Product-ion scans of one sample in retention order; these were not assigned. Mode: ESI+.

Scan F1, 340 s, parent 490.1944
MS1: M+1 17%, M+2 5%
184.089:100 329.092:56 125.020:41 176.032:33 128.962:16 134.019:16 128.944:8 154.065:8 162.030:8 184.005:8 300.074:8 311.078:8 337.143:8

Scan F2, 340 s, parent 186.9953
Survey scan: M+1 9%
104.988:100

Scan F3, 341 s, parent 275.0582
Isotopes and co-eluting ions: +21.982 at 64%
164.027:100 120.001:88 128.954:53 62.979:35 134.010:18 137.066:18

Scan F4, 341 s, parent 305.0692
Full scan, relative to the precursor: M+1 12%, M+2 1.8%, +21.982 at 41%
164.030:100 120.000:65 62.980:17

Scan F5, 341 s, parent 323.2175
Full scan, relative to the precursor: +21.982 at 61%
162.110:100 60.082:5 103.039:4

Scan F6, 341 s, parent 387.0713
164.029:100 120.009:21 184.003:17 162.110:8 184.017:8 238.992:8 305.060:8 162.123:4 239.005:4 281.019:4 305.077:4

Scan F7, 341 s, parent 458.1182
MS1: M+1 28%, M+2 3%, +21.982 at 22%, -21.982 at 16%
176.043:100 317.072:59 164.027:33 120.009:13 305.070:13 134.010:7 158.027:7 273.044:7 287.930:7 305.082:7

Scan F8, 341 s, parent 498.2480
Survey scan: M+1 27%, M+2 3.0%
184.095:100 176.042:46 337.142:46 134.016:31 305.084:31 317.082:31 337.163:31 416.091:31 164.023:15 246.027:15 275.070:15 337.122:15 345.191:15 373.963:15 416.114:15

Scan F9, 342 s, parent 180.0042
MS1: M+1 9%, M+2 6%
56.052:100 57.032:100

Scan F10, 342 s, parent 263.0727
132.076:100 90.053:60 44.051:8 263.073:3

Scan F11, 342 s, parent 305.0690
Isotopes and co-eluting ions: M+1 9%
164.027:100 120.006:54 62.978:14

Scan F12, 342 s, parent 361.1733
200.067:100 140.989:55 140.999:55 162.021:14 164.029:14

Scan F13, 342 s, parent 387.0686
164.027:100 120.006:18 62.983:7 254.972:7 183.990:4 184.019:4 238.986:4 305.070:4

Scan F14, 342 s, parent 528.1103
164.025:100 305.072:87 446.115:70 387.068:52 281.033:35 283.023:35 387.052:35 120.003:17 305.099:17 402.077:17

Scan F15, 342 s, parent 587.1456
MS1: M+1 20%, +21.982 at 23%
446.097:100 305.060:38 164.030:23 587.154:4

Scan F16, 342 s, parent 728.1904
446.106:100 728.190:22 587.151:19 305.065:10 609.114:8 609.159:8 609.089:6 164.023:4 305.084:4 565.086:4 565.130:4

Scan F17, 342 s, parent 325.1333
184.087:100 125.023:61 162.112:61 164.112:49 164.029:24 60.080:12 120.003:12 146.998:12 163.112:12 163.127:12 184.000:12

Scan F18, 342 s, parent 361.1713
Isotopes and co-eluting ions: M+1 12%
200.063:100 200.079:62 140.991:50 70.062:12 119.997:12

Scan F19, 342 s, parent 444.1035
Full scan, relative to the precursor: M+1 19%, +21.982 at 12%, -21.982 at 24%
162.025:100 164.029:59 303.068:37 303.053:29 345.118:11 119.994:6 144.012:6 211.138:6 241.106:6 241.122:6 259.032:6 281.005:6 305.050:6 324.940:6 427.273:6

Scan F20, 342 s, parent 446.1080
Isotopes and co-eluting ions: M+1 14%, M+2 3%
164.025:100 305.067:23 120.000:9

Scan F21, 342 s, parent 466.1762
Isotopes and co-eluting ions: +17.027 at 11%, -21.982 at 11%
184.097:100 164.031:50 125.023:32 125.012:32 136.043:15 154.060:10 281.031:10 305.057:10 305.077:10 335.115:10 378.035:10 120.004:5 120.012:5 154.070:5 288.031:5 325.066:5 325.117:5 325.132:5 335.079:5 466.174:5

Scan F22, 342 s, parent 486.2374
184.091:100 325.127:18 125.022:11 164.032:7 308.116:7 345.204:7 146.992:4 164.038:4 308.091:4 325.148:4 345.048:4

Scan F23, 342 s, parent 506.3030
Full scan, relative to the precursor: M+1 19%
184.099:100 164.023:37 305.070:37 345.183:37 345.209:37 345.223:18 446.083:18 446.136:18

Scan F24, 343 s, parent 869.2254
587.134:100 728.183:58 446.106:41 750.135:27 750.173:27 728.145:20 446.077:14 728.240:14 750.154:14 750.224:14 164.022:7 305.060:7 305.080:7 585.341:7 706.132:7 750.104:7 816.600:7

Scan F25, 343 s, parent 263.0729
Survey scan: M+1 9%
132.076:100 90.052:66 44.048:6 87.056:3 114.064:3 115.051:3

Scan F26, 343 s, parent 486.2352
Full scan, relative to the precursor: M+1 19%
184.099:100 325.132:9 164.020:6 164.034:6 308.108:6 345.207:6

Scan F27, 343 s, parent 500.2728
268.173:100 184.093:75 155.089:50 268.153:50 86.092:25 155.073:25 171.112:25 240.171:25 339.244:25 367.225:25

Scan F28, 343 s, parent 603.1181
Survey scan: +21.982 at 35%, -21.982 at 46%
446.112:100 180.007:23 462.069:23 305.082:12 321.043:12 321.061:12 164.018:8 164.029:8 484.030:8 142.046:4 321.015:4 343.030:4 364.977:4 440.063:4 462.132:4 514.317:4 559.076:4

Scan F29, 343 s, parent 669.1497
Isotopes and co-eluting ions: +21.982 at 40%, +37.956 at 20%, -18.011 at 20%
446.109:100 387.066:29 305.070:24 164.031:12 565.120:12 587.137:12 609.118:12 305.053:8 387.094:8 521.080:8 528.138:8 587.188:8 609.093:8 402.068:4 402.088:4 444.099:4 445.958:4 468.081:4 528.067:4 550.122:4 565.143:4 585.154:4 585.307:4 610.006:4

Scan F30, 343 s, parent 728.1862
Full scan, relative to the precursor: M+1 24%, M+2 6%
446.109:100 587.151:23 728.183:22 609.128:8 305.072:7 164.029:6 565.107:3 609.159:3

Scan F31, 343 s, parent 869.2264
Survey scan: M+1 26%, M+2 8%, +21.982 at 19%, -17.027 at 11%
869.219:100 587.158:39 728.183:22 750.162:21 446.106:19 750.189:14 728.236:8 609.107:6 750.212:6 587.205:5 305.048:3 305.070:3 609.159:3 631.089:3 706.091:3 838.599:3 866.565:3

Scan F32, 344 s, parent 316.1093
125.011:100 166.056:100 184.066:100

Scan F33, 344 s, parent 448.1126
164.027:100 166.036:100 307.071:100 165.034:75 120.001:50 164.045:50 176.038:50 176.049:50 305.065:50 62.986:25 165.020:25 306.064:25

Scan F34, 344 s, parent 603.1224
446.103:100 462.087:70 305.072:32 164.027:24 321.035:24 179.996:16 180.017:16 305.089:16 142.042:8 184.099:8 418.183:8 446.151:8 462.123:8 484.046:8 559.056:8 581.221:8

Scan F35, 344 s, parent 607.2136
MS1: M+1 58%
325.142:100 184.093:83 429.075:46 446.103:28 466.171:28 125.025:19 164.023:19 305.077:19 429.101:19 446.136:19 261.089:9 288.026:9 288.045:9 378.010:9 429.113:9 462.108:9 466.086:9 607.208:9

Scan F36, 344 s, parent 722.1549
603.091:100 603.129:100 164.029:60 446.100:40 581.119:40 440.096:20 446.127:20 559.070:20 581.143:20 603.156:20 662.210:20

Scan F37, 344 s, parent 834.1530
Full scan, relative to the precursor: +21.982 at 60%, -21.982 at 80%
834.153:100 772.159:47 446.112:32 446.133:24 693.156:16 728.126:16 772.182:16 803.159:16 164.018:8 164.034:8 180.005:8 182.007:8 305.055:8 305.070:8 305.092:8 447.110:8 490.071:8 525.042:8 552.051:8 587.123:8 631.117:8 684.074:8 693.089:8 715.129:8 728.107:8 728.183:8 744.112:8 763.615:8

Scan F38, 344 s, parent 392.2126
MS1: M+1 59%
272.178:100 128.065:75 189.126:75 84.042:50 128.077:50 70.064:25 126.063:25 164.021:25 170.087:25 172.104:25 196.112:25 213.109:25 255.147:25 276.146:25 374.184:25 392.208:25

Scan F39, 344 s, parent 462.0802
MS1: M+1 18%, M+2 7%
180.000:100 164.029:11 321.030:6 305.079:4 341.016:4

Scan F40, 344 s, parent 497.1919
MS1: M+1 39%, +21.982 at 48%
480.183:100 383.166:75 480.146:75 480.204:75 337.122:25 364.175:25 408.175:25

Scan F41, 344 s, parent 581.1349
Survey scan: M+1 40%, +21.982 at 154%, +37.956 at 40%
440.110:100 462.075:92 440.122:55 462.093:55 374.007:37 396.055:37 418.034:37 418.054:37 446.118:37 136.062:18 164.018:18 305.074:18 305.094:18 321.023:18 329.985:18 343.017:18 396.027:18 418.068:18 440.022:18 444.096:18 537.098:18 579.416:18

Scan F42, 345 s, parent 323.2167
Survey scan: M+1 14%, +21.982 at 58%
162.107:100 85.026:11 103.040:11 173.029:11 137.972:7 191.046:7 60.080:4 102.088:4 182.060:4

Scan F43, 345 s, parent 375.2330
225.167:100 242.190:100 183.148:67 270.195:67 271.185:67 358.217:67 60.050:33 70.062:33 112.081:33 162.110:33 183.158:33 210.143:33 211.142:33 225.179:33 271.162:33 288.190:33 288.219:33 298.166:33 340.189:33 358.188:33

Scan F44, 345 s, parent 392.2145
272.162:100 128.066:75 189.132:75 272.181:75 189.145:50 213.132:50 70.063:25 84.043:25 103.086:25 126.055:25 164.034:25 170.086:25 172.100:25 193.091:25 213.113:25 262.112:25 357.154:25 374.197:25 374.211:25

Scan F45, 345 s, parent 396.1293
189.016:100 113.986:15 173.027:15 170.093:7 173.034:7 200.067:7 233.030:7

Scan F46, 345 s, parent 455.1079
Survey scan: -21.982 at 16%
173.031:100 164.031:24 314.064:23 120.004:4 270.041:4 305.077:4 455.106:4 314.109:4

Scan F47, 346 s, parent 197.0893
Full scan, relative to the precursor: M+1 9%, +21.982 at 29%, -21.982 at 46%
152.067:100

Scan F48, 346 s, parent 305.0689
164.027:100 120.001:43 62.979:9

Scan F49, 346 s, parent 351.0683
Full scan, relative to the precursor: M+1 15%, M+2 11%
351.072:100 335.087:67 335.110:67 62.984:33 136.064:33 173.032:33 220.076:33

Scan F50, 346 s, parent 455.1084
173.032:100 314.074:30 164.032:21

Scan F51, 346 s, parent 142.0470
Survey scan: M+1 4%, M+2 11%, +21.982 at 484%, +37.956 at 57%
97.077:100

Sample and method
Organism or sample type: Homo sapiens
MS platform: ABI Sciex 6600 TripleTOF
Study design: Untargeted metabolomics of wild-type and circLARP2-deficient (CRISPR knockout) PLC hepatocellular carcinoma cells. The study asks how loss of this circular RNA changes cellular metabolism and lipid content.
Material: Cultured cells
Genotype: wild type
Strain: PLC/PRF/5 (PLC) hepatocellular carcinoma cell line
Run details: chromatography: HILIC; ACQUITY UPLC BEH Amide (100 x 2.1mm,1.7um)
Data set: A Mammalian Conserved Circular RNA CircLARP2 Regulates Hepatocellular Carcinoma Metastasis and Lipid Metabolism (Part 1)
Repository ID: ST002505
